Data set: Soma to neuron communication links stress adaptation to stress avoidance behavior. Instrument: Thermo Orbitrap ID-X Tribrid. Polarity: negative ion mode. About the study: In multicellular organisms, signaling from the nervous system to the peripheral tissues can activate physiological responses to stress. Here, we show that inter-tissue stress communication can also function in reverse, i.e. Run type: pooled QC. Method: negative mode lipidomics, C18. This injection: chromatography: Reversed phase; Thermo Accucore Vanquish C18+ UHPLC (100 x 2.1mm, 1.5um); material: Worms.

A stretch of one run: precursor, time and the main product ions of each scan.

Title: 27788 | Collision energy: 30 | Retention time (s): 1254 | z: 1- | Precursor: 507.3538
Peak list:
• x:164.3951 | y:22
• x:110.9973 | y:22
• x:88.7743 | y:23
• x:86.4175 | y:25
• x:85.6467 | y:23
• x:59.0140 | y:100
• x:54.0305 | y:20

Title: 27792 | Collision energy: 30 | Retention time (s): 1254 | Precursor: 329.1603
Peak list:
• x:329.1638 | y:70
• x:143.0717 | y:69
• x:87.9070 | y:51
• x:59.0139 | y:100

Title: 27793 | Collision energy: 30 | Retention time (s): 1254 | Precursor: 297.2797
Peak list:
• x:297.2813 | y:29
• x:297.2440 | y:100
• x:297.0485 | y:10

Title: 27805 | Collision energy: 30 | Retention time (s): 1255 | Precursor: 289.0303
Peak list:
• x:229.9807 | y:3
• x:228.9748 | y:15
• x:227.9717 | y:2
• x:204.9746 | y:9
• x:203.9735 | y:3
• x:186.9640 | y:3
• x:102.9245 | y:3
• x:60.0170 | y:10
• x:59.0138 | y:100

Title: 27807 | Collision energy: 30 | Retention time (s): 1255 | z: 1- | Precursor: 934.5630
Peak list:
• x:573.2367 | y:57
• x:409.9648 | y:53
• x:401.9966 | y:65
• x:282.2503 | y:97
• x:281.2485 | y:100
• x:175.8297 | y:60

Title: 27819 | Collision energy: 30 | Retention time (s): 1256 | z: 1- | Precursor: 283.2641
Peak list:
• x:283.3467 | y:1
• x:283.2643 | y:100
• x:283.1983 | y:1
• x:283.1561 | y:1

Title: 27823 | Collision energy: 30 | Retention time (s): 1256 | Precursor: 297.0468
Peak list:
• x:297.0460 | y:86
• x:94.0581 | y:74
• x:59.0139 | y:100

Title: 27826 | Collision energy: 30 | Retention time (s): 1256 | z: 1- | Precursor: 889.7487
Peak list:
• x:205.7970 | y:100
• x:95.6519 | y:87

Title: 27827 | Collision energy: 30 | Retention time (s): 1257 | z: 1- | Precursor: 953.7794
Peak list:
• x:332.1749 | y:82
• x:308.4410 | y:91
• x:283.2663 | y:100
• x:146.5490 | y:78
• x:134.3652 | y:79
• x:125.7025 | y:83
• x:110.2624 | y:77

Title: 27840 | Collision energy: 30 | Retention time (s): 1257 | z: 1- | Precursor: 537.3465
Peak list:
• x:477.3282 | y:70
• x:290.6203 | y:35
• x:188.7040 | y:31
• x:111.8602 | y:31
• x:65.6765 | y:39
• x:59.0138 | y:100

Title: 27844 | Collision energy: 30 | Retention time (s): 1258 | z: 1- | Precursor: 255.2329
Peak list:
• x:255.2326 | y:100
• x:110.0529 | y:1
• x:97.0089 | y:1

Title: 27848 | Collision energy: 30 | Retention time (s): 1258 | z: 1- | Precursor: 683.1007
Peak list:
• x:269.3773 | y:96
• x:190.3453 | y:99
• x:189.7769 | y:92
• x:156.4319 | y:100

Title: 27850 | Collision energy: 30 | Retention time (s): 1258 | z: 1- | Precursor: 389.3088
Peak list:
• x:59.0139 | y:100

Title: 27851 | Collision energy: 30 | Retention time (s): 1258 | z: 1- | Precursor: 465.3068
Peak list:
• x:405.2897 | y:45
• x:149.3704 | y:10
• x:81.5324 | y:13
• x:59.0137 | y:100

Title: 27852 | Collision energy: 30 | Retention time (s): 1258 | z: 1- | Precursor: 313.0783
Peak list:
• x:111.3553 | y:8
• x:104.4470 | y:7
• x:103.9889 | y:7
• x:97.3945 | y:7
• x:91.0219 | y:100
• x:59.0138 | y:20
• x:55.6863 | y:7

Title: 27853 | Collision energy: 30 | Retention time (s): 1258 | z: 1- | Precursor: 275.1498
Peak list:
• x:248.1493 | y:55
• x:215.0493 | y:51
• x:158.0935 | y:52
• x:59.0139 | y:100

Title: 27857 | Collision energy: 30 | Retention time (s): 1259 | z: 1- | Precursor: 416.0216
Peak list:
• x:282.3301 | y:27
• x:177.2253 | y:22
• x:59.0139 | y:100
• x:56.9876 | y:27

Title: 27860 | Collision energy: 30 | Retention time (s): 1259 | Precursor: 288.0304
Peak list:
• x:228.9806 | y:4
• x:227.9733 | y:16
• x:203.9731 | y:15
• x:185.9627 | y:2
• x:59.0139 | y:100

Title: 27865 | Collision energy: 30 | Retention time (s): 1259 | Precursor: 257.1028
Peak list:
• x:75.9999 | y:100

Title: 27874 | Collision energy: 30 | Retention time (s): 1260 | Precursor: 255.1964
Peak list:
• x:255.1987 | y:100
• x:173.0458 | y:14

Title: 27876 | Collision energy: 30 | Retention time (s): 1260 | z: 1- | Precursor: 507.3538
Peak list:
• x:489.8096 | y:74
• x:240.0448 | y:78
• x:92.0836 | y:60
• x:59.0139 | y:100

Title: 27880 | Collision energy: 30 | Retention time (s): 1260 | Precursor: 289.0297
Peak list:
• x:228.9741 | y:17
• x:227.9755 | y:3
• x:225.1059 | y:2
• x:204.9745 | y:7
• x:186.9633 | y:3
• x:155.8039 | y:2
• x:94.0624 | y:2
• x:93.8917 | y:2
• x:60.0171 | y:10
• x:59.0138 | y:100

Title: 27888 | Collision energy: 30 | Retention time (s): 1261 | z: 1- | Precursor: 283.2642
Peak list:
• x:283.2642 | y:100
• x:201.0258 | y:1

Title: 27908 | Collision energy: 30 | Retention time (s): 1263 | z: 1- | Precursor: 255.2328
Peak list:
• x:255.2328 | y:100
• x:173.0446 | y:1
• x:154.1850 | y:1
• x:95.9801 | y:1

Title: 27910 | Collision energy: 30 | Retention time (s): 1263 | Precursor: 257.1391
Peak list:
• x:257.1401 | y:100
• x:73.0095 | y:51

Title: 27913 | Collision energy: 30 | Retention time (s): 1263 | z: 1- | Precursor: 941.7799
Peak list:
• x:253.1258 | y:92
• x:165.3243 | y:97
• x:109.0266 | y:100

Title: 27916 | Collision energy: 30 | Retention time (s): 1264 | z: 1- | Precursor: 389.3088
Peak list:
• x:59.0139 | y:100

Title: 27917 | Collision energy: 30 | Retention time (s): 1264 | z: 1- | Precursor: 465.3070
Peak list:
• x:405.2885 | y:41
• x:374.1930 | y:10
• x:124.7352 | y:10
• x:112.5485 | y:11
• x:74.6670 | y:10
• x:73.8679 | y:11
• x:59.0138 | y:100

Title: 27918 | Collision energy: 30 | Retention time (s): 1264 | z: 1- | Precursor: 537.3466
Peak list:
• x:477.3260 | y:100
• x:289.2275 | y:37
• x:132.9353 | y:44
• x:65.9502 | y:40
• x:63.0062 | y:38
• x:59.0138 | y:97

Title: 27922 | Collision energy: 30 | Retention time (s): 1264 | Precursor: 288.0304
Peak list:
• x:228.9804 | y:4
• x:227.9730 | y:16
• x:203.9729 | y:15
• x:185.9622 | y:2
• x:59.0139 | y:100
